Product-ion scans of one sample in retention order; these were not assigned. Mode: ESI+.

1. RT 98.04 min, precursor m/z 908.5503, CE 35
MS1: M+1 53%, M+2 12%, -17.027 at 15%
309.0045 36
327.3332 67
329.2383 65
373.3441 176
393.4056 21
403.2336 55
415.2944 29
417.3301 21
477.2462 175
551.4357 27
625.8298 17
634.4363 60
645.3497 92
655.6825 17
683.4703 128
697.0511 66
699.2711 138
723.1047 17
759.0969 37
787.4263 999
794.6656 19
802.0566 39
845.4695 42
846.9892 32
851.1935 19
862.3450 143
890.6531 415
891.3903 876

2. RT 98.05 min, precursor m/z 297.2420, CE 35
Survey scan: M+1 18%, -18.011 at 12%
95.0708 10
97.0726 28
109.0320 53
111.0750 17
125.1343 16
136.9576 29
139.0958 54
181.1362 11
193.1842 14
196.9312 222
203.0018 31
205.1511 34
211.2377 31
221.2605 34
222.9607 15
225.1091 21
229.0351 19
237.2097 57
239.2488 216
251.2135 16
252.7788 34
261.3000 30
279.2120 999
281.1235 18

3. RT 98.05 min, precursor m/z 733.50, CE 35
256.8859 13
265.0330 56
271.2664 22
309.0487 11
314.2874 17
329.1989 37
330.0887 53
359.3436 18
374.4370 16
418.2508 23
445.1722 24
472.4074 36
477.4224 14
478.0912 36
488.4188 41
495.2555 18
507.3392 77
508.5215 15
568.2120 12
589.2094 31
611.2127 559
612.2684 899
627.6357 29
671.2910 13
677.1066 13
698.1191 50
715.4419 641
716.2554 999
716.8627 42

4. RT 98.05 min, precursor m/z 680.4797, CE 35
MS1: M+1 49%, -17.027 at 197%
275.0728 339
430.2270 301
576.5189 999
583.2805 239
593.1698 201
637.6263 525
649.6172 257

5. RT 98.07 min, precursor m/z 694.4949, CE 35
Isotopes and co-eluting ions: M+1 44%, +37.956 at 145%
607.4233 78
663.4158 999

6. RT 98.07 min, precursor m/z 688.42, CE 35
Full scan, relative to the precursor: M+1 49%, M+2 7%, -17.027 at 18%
264.8570 17
301.1613 43
451.3143 24
462.8599 48
463.5133 22
477.0280 15
521.1975 15
567.2499 542
583.2809 12
623.3663 11
644.4092 17
671.1432 999
671.7863 12

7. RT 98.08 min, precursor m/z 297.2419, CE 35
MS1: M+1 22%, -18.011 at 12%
84.9643 31
110.8765 29
138.9322 76
153.0879 53
197.1115 215
205.2616 24
209.0203 34
225.2609 49
235.1491 21
239.1663 368
241.2205 18
251.0957 17
253.1206 21
255.1542 54
269.1342 12
279.2465 999

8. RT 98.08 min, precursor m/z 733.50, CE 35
314.2929 16
330.2192 13
358.0060 11
401.1912 14
417.2911 10
420.2054 19
477.3632 11
478.4598 30
504.9520 38
507.0250 23
508.3677 69
521.1010 44
521.8164 61
575.5916 10
609.6131 15
611.2322 545
612.2703 844
715.4537 419
716.2560 999

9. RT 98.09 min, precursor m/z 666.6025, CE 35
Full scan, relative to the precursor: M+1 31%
279.2054 370
554.2855 243
580.8690 243
609.7840 937
610.4379 999
613.5550 193
621.2976 131
631.5289 246
638.4665 428
648.0134 194
648.8948 373

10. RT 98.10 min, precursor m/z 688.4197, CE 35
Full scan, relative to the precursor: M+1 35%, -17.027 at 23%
264.9743 21
309.2457 20
359.0774 14
375.0750 18
463.1945 121
477.0304 11
503.5654 21
527.4653 14
567.1718 759
567.8013 12
671.1520 999
671.7703 15

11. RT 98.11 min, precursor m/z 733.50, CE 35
251.2713 11
298.0898 15
308.9816 16
329.0720 11
330.6505 14
341.1424 16
373.3599 17
417.1514 15
418.2125 11
420.1798 10
477.4686 12
478.3000 72
507.2943 70
508.2872 67
521.3066 13
522.1483 14
523.9307 12
568.3000 32
609.1132 15
611.2352 504
612.2679 646
696.8646 15
715.1973 356
716.2950 999

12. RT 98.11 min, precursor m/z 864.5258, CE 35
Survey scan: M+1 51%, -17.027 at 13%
251.3131 14
304.3372 16
311.2869 14
313.0417 19
329.1501 39
352.8672 15
397.3536 18
432.0393 14
445.2526 15
460.6920 12
477.3955 29
489.4067 43
505.2083 14
521.0875 32
551.1198 14
611.2258 50
636.9045 34
639.3548 86
653.0937 20
655.0560 63
681.5981 15
697.2774 60
699.3144 70
707.2438 26
725.3862 68
743.3198 593
765.1647 15
770.4841 21
803.0988 30
829.3036 22
847.3591 999

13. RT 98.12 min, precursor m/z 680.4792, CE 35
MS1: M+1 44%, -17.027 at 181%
285.7497 999

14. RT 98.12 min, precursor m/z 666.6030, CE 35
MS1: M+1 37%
219.2480 49
280.9680 36
308.1990 107
325.0897 36
353.2693 74
473.5520 21
541.0400 74
553.6733 307
554.3492 156
592.0782 134
610.1802 999
621.3024 45
624.4196 132
648.1858 49
649.8202 90

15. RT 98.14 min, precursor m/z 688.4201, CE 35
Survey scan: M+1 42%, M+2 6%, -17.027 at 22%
357.1064 19
463.2930 79
539.0614 12
567.2987 706
583.5018 11
643.3942 35
644.7239 11
652.9858 22
669.7217 28
671.1992 999

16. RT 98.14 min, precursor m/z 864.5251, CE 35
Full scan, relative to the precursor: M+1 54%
477.1989 25
504.7891 47
549.4404 83
567.4639 31
591.4464 22
628.2629 46
633.4186 32
639.4108 77
655.2167 23
699.6081 82
743.2574 999
747.6910 44
829.0799 20
847.2747 674

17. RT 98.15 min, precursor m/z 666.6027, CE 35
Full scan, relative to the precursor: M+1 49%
456.3484 38
496.8486 45
498.3095 125
503.2918 45
514.0661 188
527.2421 76
554.2252 633
602.7077 338
606.2535 45
609.3660 115
610.2276 999
635.7126 145
647.6948 106

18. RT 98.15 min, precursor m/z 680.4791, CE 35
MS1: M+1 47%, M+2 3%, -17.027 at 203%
327.2050 673
356.7094 312
431.8168 631
491.1383 512
539.2592 624
597.6617 335
632.4703 739
635.4228 999
663.5510 567
664.4235 447

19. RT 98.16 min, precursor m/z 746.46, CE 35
207.8657 17
223.0570 58
269.2086 43
310.2150 28
357.2711 58
373.2220 47
401.4024 17
403.2235 199
415.0439 28
447.7277 78
459.1274 64
477.3279 74
507.1325 491
524.9781 67
565.0770 55
611.2313 999
651.7056 43
715.2933 193
729.7512 32

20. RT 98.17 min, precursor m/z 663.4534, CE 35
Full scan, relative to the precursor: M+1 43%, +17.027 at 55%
496.4460 63
551.3381 165
552.3881 524
607.5806 377
608.4481 999

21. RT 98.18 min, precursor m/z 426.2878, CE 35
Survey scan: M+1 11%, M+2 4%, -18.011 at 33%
123.0402 163
128.8927 269
156.8472 211
181.0833 255
193.2301 57
245.3088 682
281.2125 223
310.3870 130
315.1711 425
321.2000 284
325.3128 94
340.9567 229
343.0813 102
354.2692 126
377.3677 654
380.1456 291
385.0453 357
391.1690 602
406.8656 102
407.8455 999
409.4314 678

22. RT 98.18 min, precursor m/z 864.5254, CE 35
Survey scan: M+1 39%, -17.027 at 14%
253.0528 13
295.3245 22
308.2363 19
315.1409 12
329.2084 63
352.8947 19
371.2167 24
373.3909 21
397.3260 11
400.9330 22
414.9995 19
417.2505 31
445.2183 17
461.3146 21
477.5573 33
479.0461 15
523.2938 39
593.1541 20
609.5139 36
611.6152 14
637.4698 13
639.2977 37
655.2553 22
699.5340 33
743.3101 557
759.3903 60
800.9951 17
846.2641 95
847.3753 999
850.1169 12

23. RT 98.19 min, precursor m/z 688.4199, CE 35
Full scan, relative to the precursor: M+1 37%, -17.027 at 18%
219.1016 12
221.1413 21
234.8958 26
265.1835 49
330.2853 38
363.0541 37
384.8107 14
398.2458 21
401.7100 82
436.0027 26
437.4875 12
463.8907 194
478.4415 16
522.0861 10
550.6536 67
567.2641 646
568.2225 763
610.2286 46
632.9478 22
658.0414 40
670.2170 28
671.4969 698
672.3059 999
679.9752 92

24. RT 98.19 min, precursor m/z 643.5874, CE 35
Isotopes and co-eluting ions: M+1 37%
175.1840 999
277.2569 960
370.9988 886
421.2606 379
559.5210 399
625.4673 941

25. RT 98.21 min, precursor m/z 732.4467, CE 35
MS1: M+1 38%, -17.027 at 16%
295.1979 11
329.3141 28
461.0616 15
477.3273 26
506.5891 14
507.2411 101
521.0431 12
567.3782 25
611.2291 807
715.1284 999

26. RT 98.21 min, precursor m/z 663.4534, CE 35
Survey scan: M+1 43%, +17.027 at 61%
495.2932 80
551.3977 532
607.3553 999

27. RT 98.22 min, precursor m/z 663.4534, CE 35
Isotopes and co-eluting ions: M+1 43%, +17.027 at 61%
495.3886 31
496.4790 23
551.3490 190
552.3001 415
607.4243 390
608.3513 999
646.5611 13

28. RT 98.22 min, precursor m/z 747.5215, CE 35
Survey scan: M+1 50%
226.1322 133
330.1824 57
353.1168 51
478.2545 77
508.2870 404
519.1378 35
541.6414 24
578.7311 22
611.0852 129
612.2024 755
620.2808 24
639.4580 70
663.4658 999
703.7521 56
715.4545 103
716.1470 119
730.4963 101

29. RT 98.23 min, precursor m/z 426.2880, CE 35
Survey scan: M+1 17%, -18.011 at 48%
135.0481 204
173.0585 93
176.7877 104
245.0910 120
256.8483 51
267.7277 89
281.2446 219
285.8673 192
303.0989 50
311.3765 202
323.1836 188
351.4272 35
377.3249 123
382.2766 50
384.2582 135
390.9394 447
408.1339 999
409.0282 157

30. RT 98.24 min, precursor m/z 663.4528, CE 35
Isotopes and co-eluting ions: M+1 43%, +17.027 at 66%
495.3184 41
551.3911 488
607.2933 999

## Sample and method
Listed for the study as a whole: food metagenome, blank sample
Acquired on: LTQ-FT (Thermo Fisher Scientific)
Sample: organism: food metagenome; food: Liquid milk
Study: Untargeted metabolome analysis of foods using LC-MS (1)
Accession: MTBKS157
